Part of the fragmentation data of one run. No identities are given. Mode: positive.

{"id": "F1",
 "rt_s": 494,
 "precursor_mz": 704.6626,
 "mass": [59.063, 184.073, 185.077, 262.251, 382.193, 628.583, 628.606, 646.611, 702.410, 704.663],
 "height": [103, 66, 18, 5, 6, 6, 28, 6, 14, 999]}

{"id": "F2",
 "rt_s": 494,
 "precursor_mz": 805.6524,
 "mass": [59.062, 184.073, 185.076, 186.079, 187.077, 600.533, 622.480, 622.499, 640.598, 643.520, 746.490, 747.612, 750.578, 764.592, 780.681, 786.586, 787.618, 787.655, 787.682, 801.667, 801.691, 802.684],
 "height": [121, 999, 258, 182, 47, 61, 47, 60, 95, 202, 85, 286, 282, 293, 52, 157, 192, 87, 269, 236, 192, 79]}

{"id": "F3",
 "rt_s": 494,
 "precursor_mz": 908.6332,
 "mass": [184.074, 640.589, 743.578, 764.595, 783.323, 810.661, 813.348, 823.663, 823.745, 824.667, 826.666, 836.703, 846.589, 848.539, 848.599, 850.614, 850.679, 852.680, 862.923, 873.440, 908.630],
 "height": [112, 76, 48, 301, 40, 30, 91, 985, 31, 92, 51, 41, 62, 41, 31, 31, 999, 104, 42, 73, 943]}

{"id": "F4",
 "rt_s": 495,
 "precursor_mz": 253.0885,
 "mass": [59.063, 88.938, 114.952, 116.968, 134.978, 152.990, 195.037, 253.091],
 "height": [428, 30, 29, 705, 68, 36, 999, 102]}

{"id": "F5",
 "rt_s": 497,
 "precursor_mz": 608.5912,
 "mass": [236.237, 250.254, 264.268, 268.264, 282.279, 572.574, 590.584, 608.598],
 "height": [22, 216, 210, 43, 33, 84, 999, 185]}

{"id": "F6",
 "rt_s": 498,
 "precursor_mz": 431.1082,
 "mass": [116.968, 195.036, 237.083, 431.114],
 "height": [134, 672, 999, 125]}

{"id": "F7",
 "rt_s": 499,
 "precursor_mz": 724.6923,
 "mass": [59.063, 364.265, 472.434, 603.048, 621.032, 648.620, 664.997, 666.646, 707.503, 724.688],
 "height": [69, 75, 32, 96, 97, 25, 75, 38, 26, 999]}

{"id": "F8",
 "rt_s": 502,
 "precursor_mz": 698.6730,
 "mass": [59.065, 311.290, 369.351, 397.291, 400.328, 425.329, 583.568, 640.559, 640.604, 663.543, 663.602, 680.662, 696.464, 698.664],
 "height": [165, 18, 39, 41, 61, 140, 49, 26, 259, 79, 26, 53, 108, 999]}

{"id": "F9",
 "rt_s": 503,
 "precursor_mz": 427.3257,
 "mass": [86.096, 104.107, 107.086, 118.921, 136.932, 162.947, 180.957, 184.072, 195.037, 222.023, 232.994, 240.032, 264.270, 295.204, 308.217, 322.208, 334.244, 388.794, 412.323, 418.322, 418.824, 427.330],
 "height": [9, 10, 7, 16, 22, 155, 22, 19, 6, 31, 6, 34, 103, 18, 12, 10, 24, 8, 6, 242, 49, 999]}

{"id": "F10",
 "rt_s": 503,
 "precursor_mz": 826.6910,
 "mass": [184.073, 654.615, 768.596, 778.609, 815.699, 816.703],
 "height": [299, 123, 35, 282, 999, 82]}

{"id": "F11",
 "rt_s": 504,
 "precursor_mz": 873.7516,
 "mass": [184.074, 815.700, 873.755],
 "height": [167, 999, 147]}

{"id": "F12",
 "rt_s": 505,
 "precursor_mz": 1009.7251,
 "mass": [184.073, 815.700, 1009.727],
 "height": [122, 999, 234]}

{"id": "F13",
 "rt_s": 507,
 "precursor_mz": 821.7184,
 "mass": [184.073, 522.387, 608.632, 632.629, 638.585, 638.641, 762.635, 763.604, 804.547, 805.555, 819.072],
 "height": [122, 26, 32, 32, 54, 326, 999, 566, 35, 29, 40]}

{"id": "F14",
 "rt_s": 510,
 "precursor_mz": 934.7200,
 "mass": [184.073, 253.090, 837.686, 852.681, 874.624, 874.670, 876.684, 934.726],
 "height": [86, 30, 58, 24, 20, 26, 999, 409]}

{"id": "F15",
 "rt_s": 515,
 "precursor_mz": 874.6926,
 "mass": [59.062, 184.074, 185.075, 195.036, 253.090, 654.624, 669.622, 680.666, 689.649, 691.604, 778.608, 815.592, 815.691, 816.701, 837.693],
 "height": [57, 186, 21, 253, 954, 31, 34, 140, 22, 114, 40, 507, 51, 999, 31]}

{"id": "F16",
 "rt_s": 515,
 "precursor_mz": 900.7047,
 "mass": [59.063, 184.072, 195.036, 253.089, 695.639, 706.687, 717.615, 841.609, 842.654, 842.723],
 "height": [56, 28, 230, 893, 49, 176, 188, 999, 42, 37]}

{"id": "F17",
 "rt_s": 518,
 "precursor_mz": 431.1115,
 "mass": [116.968, 134.980, 195.036, 237.083, 431.115],
 "height": [139, 26, 615, 999, 82]}

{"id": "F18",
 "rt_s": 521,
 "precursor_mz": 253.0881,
 "mass": [59.063, 88.937, 114.952, 116.968, 134.978, 152.990, 195.036, 253.088],
 "height": [463, 23, 21, 670, 58, 24, 999, 130]}

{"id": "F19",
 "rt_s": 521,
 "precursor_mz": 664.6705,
 "mass": [59.063, 217.015, 266.280, 278.285, 279.289, 369.343, 377.242, 496.263, 605.060, 608.381, 616.632, 628.613, 628.644, 629.506, 629.531, 646.559, 646.636, 647.534, 647.558, 647.685, 662.482, 664.668],
 "height": [113, 14, 38, 23, 46, 13, 13, 21, 17, 68, 23, 61, 35, 41, 146, 76, 375, 65, 24, 18, 24, 999]}

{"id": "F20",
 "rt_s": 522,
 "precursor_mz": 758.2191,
 "mass": [125.000, 147.067, 184.074, 207.034, 221.086, 223.066, 267.001, 281.051, 295.105, 299.057, 299.070, 326.965, 341.018, 355.068, 359.025, 415.006, 415.038, 429.092, 496.333, 503.110, 755.768, 758.218],
 "height": [9, 13, 205, 16, 38, 6, 14, 165, 16, 16, 8, 8, 72, 60, 5, 6, 45, 95, 16, 177, 8, 999]}

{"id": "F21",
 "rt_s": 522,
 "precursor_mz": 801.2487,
 "mass": [59.063, 184.074, 217.020, 411.050, 412.032, 413.057, 589.076, 607.063, 658.607, 783.681, 801.248],
 "height": [80, 999, 91, 67, 28, 41, 25, 65, 36, 59, 831]}

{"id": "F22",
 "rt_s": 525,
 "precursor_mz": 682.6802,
 "mass": [59.063, 264.259, 265.284, 369.354, 429.027, 465.399, 496.287, 552.328, 553.340, 606.640, 609.401, 619.624, 623.316, 624.379, 624.603, 624.624, 647.580, 658.614, 664.660, 665.459, 665.485, 682.683],
 "height": [144, 5, 11, 11, 5, 5, 7, 23, 30, 8, 19, 53, 8, 7, 10, 28, 9, 54, 18, 75, 9, 999]}

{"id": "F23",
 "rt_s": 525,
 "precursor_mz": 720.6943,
 "mass": [59.063, 184.075, 264.283, 265.267, 369.348, 369.368, 404.313, 579.534, 626.626, 644.639, 660.610, 662.395, 662.649, 703.551, 718.394, 720.699],
 "height": [100, 20, 6, 8, 40, 9, 6, 171, 5, 55, 15, 6, 13, 7, 8, 999]}

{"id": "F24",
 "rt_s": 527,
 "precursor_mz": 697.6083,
 "mass": [59.062, 60.064, 147.120, 149.128, 161.135, 177.167, 203.178, 264.270, 265.261, 273.257, 293.210, 294.217, 311.225, 312.224, 369.351, 370.358, 582.542, 582.567, 618.617, 680.565, 680.615, 697.600],
 "height": [161, 17, 39, 39, 30, 14, 15, 17, 13, 18, 87, 135, 73, 61, 511, 649, 75, 32, 27, 138, 14, 999]}

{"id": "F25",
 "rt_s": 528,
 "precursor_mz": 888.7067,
 "mass": [59.063, 184.073, 195.036, 253.090, 573.491, 599.493, 658.619, 694.683, 828.557, 829.607, 830.685, 830.726, 853.698, 853.727, 871.731],
 "height": [63, 23, 292, 999, 22, 42, 34, 120, 29, 36, 93, 53, 39, 68, 27]}

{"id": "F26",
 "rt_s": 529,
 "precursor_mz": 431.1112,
 "mass": [116.968, 134.978, 195.036, 237.082, 431.113],
 "height": [131, 32, 642, 999, 82]}

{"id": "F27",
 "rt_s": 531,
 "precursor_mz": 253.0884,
 "mass": [59.063, 88.937, 114.952, 116.969, 134.979, 152.989, 195.037, 253.090],
 "height": [452, 23, 24, 698, 59, 30, 999, 107]}

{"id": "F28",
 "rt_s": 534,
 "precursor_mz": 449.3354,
 "mass": [59.063, 116.972, 195.037, 196.038, 253.094, 255.089, 449.338],
 "height": [731, 17, 112, 90, 68, 197, 999]}

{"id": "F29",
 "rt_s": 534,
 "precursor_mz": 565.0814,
 "mass": [116.969, 195.035, 268.955, 310.998, 329.007, 353.049, 371.054, 565.084],
 "height": [30, 309, 44, 68, 140, 32, 999, 103]}

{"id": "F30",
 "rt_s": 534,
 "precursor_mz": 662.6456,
 "mass": [250.251, 262.252, 264.268, 276.266, 280.265, 626.621, 626.647, 644.634, 662.636],
 "height": [31, 390, 67, 27, 54, 79, 29, 999, 516]}

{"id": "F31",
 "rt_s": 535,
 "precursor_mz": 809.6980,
 "mass": [59.063, 184.074, 185.073, 432.353, 433.352, 536.434, 592.497, 604.529, 626.513, 626.556, 626.597, 647.552, 672.631, 703.497, 748.611, 749.613, 750.518, 750.563, 750.598, 792.634, 792.686, 809.701],
 "height": [43, 261, 57, 44, 81, 83, 40, 48, 102, 177, 72, 67, 127, 52, 139, 999, 200, 288, 179, 83, 46, 634]}

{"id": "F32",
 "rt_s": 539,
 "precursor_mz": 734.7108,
 "mass": [59.063, 59.072, 121.104, 175.055, 184.072, 245.220, 261.237, 356.981, 369.358, 437.364, 439.357, 439.382, 463.379, 517.422, 517.447, 545.471, 573.507, 635.676, 658.635, 674.633, 699.584, 734.707],
 "height": [147, 29, 33, 20, 413, 35, 108, 42, 57, 176, 31, 299, 161, 334, 102, 35, 161, 113, 191, 213, 20, 999]}

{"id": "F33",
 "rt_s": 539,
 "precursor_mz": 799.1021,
 "mass": [217.018, 393.034, 411.046, 587.060, 605.079, 781.087, 799.104],
 "height": [558, 40, 999, 57, 341, 53, 222]}

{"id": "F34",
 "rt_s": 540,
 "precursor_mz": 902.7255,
 "mass": [59.063, 195.036, 253.090, 708.701, 843.623, 844.671],
 "height": [67, 245, 999, 173, 58, 43]}

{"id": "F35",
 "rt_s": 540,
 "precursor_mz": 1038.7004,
 "mass": [116.966, 195.036, 371.054, 389.066, 844.681, 985.735, 1021.786, 1021.821, 1021.846, 1038.708],
 "height": [26, 556, 689, 999, 76, 29, 27, 25, 72, 155]}

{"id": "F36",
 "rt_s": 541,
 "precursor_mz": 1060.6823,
 "mass": [217.018, 411.052, 672.631, 866.596, 866.657, 978.684, 1042.654, 1060.691],
 "height": [239, 364, 960, 24, 999, 25, 29, 268]}

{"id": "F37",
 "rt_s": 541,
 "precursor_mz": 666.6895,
 "mass": [59.063, 195.038, 264.266, 266.276, 278.281, 279.296, 280.298, 281.244, 298.310, 311.297, 312.328, 369.351, 606.992, 608.627, 630.622, 630.654, 631.527, 631.600, 648.655, 649.626, 649.656, 666.686],
 "height": [118, 7, 16, 16, 7, 14, 19, 7, 8, 8, 8, 62, 9, 37, 19, 11, 47, 17, 192, 11, 10, 999]}

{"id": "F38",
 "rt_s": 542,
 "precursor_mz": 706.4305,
 "mass": [59.063, 184.074, 337.283, 339.285, 366.178, 367.338, 369.351, 369.360, 370.355, 385.333, 409.379, 426.314, 527.248, 591.574, 629.552, 648.456, 671.562, 671.605, 688.669, 689.612],
 "height": [445, 354, 96, 192, 150, 300, 201, 251, 419, 999, 211, 54, 120, 529, 393, 399, 541, 676, 205, 274]}

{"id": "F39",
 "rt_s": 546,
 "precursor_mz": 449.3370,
 "mass": [59.063, 116.970, 134.977, 195.035, 391.080, 431.052, 449.337],
 "height": [999, 50, 41, 305, 69, 48, 454]}

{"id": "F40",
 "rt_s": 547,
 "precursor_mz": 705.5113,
 "mass": [59.061, 185.076, 185.083, 281.257, 369.348, 370.357, 645.273, 647.443, 647.469, 686.636, 686.658, 705.506],
 "height": [398, 217, 130, 161, 552, 456, 162, 447, 244, 753, 251, 999]}

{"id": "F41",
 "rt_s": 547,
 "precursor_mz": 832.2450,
 "mass": [147.068, 184.072, 221.083, 266.998, 281.051, 295.113, 341.017, 355.069, 400.987, 415.023, 429.079, 429.090, 503.078, 503.108, 577.124, 648.495, 649.517, 772.106, 773.500, 815.235, 826.680, 832.238],
 "height": [10, 43, 44, 22, 61, 8, 30, 255, 20, 8, 22, 33, 22, 32, 32, 9, 16, 9, 16, 19, 13, 999]}

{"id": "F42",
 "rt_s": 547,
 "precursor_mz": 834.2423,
 "mass": [184.069, 207.026, 221.082, 223.085, 266.999, 281.050, 283.043, 295.101, 355.070, 356.072, 357.068, 415.044, 430.088, 537.454, 561.439, 577.521, 597.476, 651.596, 774.590, 783.562, 817.216, 834.235],
 "height": [19, 16, 17, 14, 16, 34, 24, 11, 111, 65, 79, 25, 23, 47, 27, 66, 12, 12, 13, 18, 23, 999]}

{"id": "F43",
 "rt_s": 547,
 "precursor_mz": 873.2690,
 "mass": [59.063, 184.074, 185.076, 195.039, 573.458, 575.500, 598.914, 814.680, 815.669, 815.719, 873.268],
 "height": [62, 106, 11, 36, 9, 17, 18, 10, 31, 31, 999]}

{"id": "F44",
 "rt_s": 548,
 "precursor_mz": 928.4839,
 "mass": [59.063, 631.501, 734.541, 745.668, 831.529, 843.416, 863.587, 869.604, 869.646, 870.428, 893.636, 901.466, 928.475],
 "height": [33, 7, 5, 7, 7, 52, 12, 13, 10, 58, 10, 108, 999]}

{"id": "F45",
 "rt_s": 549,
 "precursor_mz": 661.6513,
 "mass": [346.336, 360.354, 626.613, 644.610, 661.652],
 "height": [107, 81, 999, 22, 136]}

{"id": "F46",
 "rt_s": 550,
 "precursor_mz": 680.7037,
 "mass": [59.063, 161.140, 277.220, 367.335, 369.354, 383.332, 439.198, 495.268, 551.328, 607.388, 611.393, 621.028, 645.577, 662.669, 663.453, 663.663, 674.622, 680.701],
 "height": [111, 16, 17, 50, 244, 33, 53, 98, 147, 214, 17, 21, 50, 118, 757, 17, 21, 999]}

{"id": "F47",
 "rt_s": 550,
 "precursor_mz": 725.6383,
 "mass": [59.063, 398.394, 542.488, 578.530, 610.526, 646.638, 649.669, 666.456, 666.485, 723.326, 725.640],
 "height": [112, 16, 17, 10, 7, 10, 10, 8, 28, 8, 999]}

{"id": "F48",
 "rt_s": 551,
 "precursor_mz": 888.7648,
 "mass": [237.087, 571.473, 573.484, 575.500, 577.516, 588.471, 589.487, 590.488, 591.490, 593.500, 597.492, 599.497, 600.511, 601.518, 602.522, 603.529, 615.505, 830.698, 853.727, 871.723, 885.920, 888.757],
 "height": [18, 56, 34, 115, 59, 33, 81, 91, 177, 21, 76, 37, 39, 86, 26, 51, 57, 94, 834, 83, 23, 999]}

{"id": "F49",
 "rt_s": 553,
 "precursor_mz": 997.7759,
 "mass": [165.093, 289.292, 429.374, 430.378, 445.368, 446.385, 488.430, 503.406, 504.425, 835.692, 921.758, 937.587, 997.783],
 "height": [21, 22, 829, 123, 328, 22, 42, 24, 37, 20, 18, 41, 999]}

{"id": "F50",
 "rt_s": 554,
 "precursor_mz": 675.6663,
 "mass": [360.352, 640.628, 658.637, 675.664],
 "height": [522, 999, 33, 134]}

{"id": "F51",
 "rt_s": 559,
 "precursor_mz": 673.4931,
 "mass": [358.337, 358.352, 369.347, 370.362, 636.566, 638.618, 656.617, 656.636, 673.493],
 "height": [113, 66, 33, 58, 25, 999, 39, 28, 62]}

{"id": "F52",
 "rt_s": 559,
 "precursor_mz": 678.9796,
 "mass": [264.269, 292.300, 360.353, 361.356, 362.359, 363.361, 641.630, 642.640, 643.639, 660.664, 661.649],
 "height": [32, 38, 22, 57, 62, 34, 59, 50, 999, 181, 20]}

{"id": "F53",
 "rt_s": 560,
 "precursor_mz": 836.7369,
 "mass": [184.074, 515.404, 521.458, 523.472, 537.450, 539.403, 549.486, 551.502, 551.523, 563.468, 565.476, 577.517, 579.533, 591.497, 619.524, 776.643, 776.669, 777.595, 818.738, 819.636, 819.712, 836.728],
 "height": [50, 40, 38, 49, 310, 28, 118, 85, 35, 321, 62, 130, 53, 140, 31, 44, 30, 62, 45, 37, 145, 999]}

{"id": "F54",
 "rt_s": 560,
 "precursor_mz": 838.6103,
 "mass": [184.074, 419.249, 437.257, 539.457, 541.449, 551.497, 564.449, 565.484, 577.518, 597.503, 599.491, 655.611, 680.609, 681.611, 761.507, 773.549, 778.589, 779.612, 821.627],
 "height": [29, 113, 21, 28, 27, 50, 24, 38, 79, 38, 31, 62, 35, 29, 81, 44, 999, 25, 20]}

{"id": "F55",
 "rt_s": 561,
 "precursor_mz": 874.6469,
 "mass": [217.018, 680.623, 874.651],
 "height": [461, 999, 906]}

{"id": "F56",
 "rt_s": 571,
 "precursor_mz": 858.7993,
 "mass": [59.063, 184.073, 195.036, 313.273, 337.271, 545.459, 547.470, 549.484, 573.490, 575.504, 585.449, 599.502, 601.513, 763.508, 775.545, 782.741, 793.561, 800.745, 823.671, 841.688, 855.984, 858.801],
 "height": [81, 133, 113, 19, 17, 29, 694, 191, 28, 194, 23, 114, 73, 53, 26, 28, 53, 20, 26, 195, 23, 999]}

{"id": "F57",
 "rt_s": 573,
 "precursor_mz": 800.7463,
 "mass": [184.075, 185.080, 252.267, 262.255, 264.270, 282.274, 479.407, 502.495, 516.480, 518.489, 520.507, 522.524, 527.424, 540.534, 544.514, 546.521, 559.477, 599.495, 606.098, 782.740, 783.651, 800.744],
 "height": [158, 40, 35, 59, 532, 34, 45, 251, 28, 84, 999, 75, 62, 28, 181, 45, 23, 30, 24, 987, 56, 910]}

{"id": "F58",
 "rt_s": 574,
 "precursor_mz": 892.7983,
 "mass": [573.492, 575.506, 576.510, 577.516, 578.525, 579.531, 591.496, 592.504, 593.510, 594.515, 597.486, 601.515, 603.535, 604.536, 605.539, 617.514, 618.520, 619.521, 827.669, 857.758, 875.762, 892.789],
 "height": [56, 218, 16, 151, 44, 65, 48, 132, 180, 27, 21, 69, 252, 34, 53, 17, 44, 90, 16, 245, 104, 999]}

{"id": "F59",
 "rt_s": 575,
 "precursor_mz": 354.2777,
 "mass": [57.077, 59.051, 59.063, 87.043, 87.049, 101.099, 103.076, 163.133, 175.134, 180.980, 232.973, 232.994, 233.988, 259.200, 273.262, 294.025, 295.188, 336.206, 337.233, 337.251],
 "height": [36, 370, 84, 154, 22, 105, 999, 102, 637, 22, 49, 49, 196, 77, 26, 247, 55, 59, 88, 88]}

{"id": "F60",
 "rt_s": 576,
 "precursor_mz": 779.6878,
 "mass": [59.063, 221.048, 222.053, 237.045, 473.331, 474.333, 480.293, 490.338, 491.348, 492.346, 508.344, 726.605, 732.590, 744.618, 761.731, 762.630, 777.174, 779.682],
 "height": [106, 20, 7, 8, 13, 24, 8, 6, 6, 9, 6, 13, 10, 122, 7, 30, 11, 999]}

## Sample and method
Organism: Homo sapiens
Material: fasted plasma
Method: positive mode QTOF
Clinical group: healthy control
Study: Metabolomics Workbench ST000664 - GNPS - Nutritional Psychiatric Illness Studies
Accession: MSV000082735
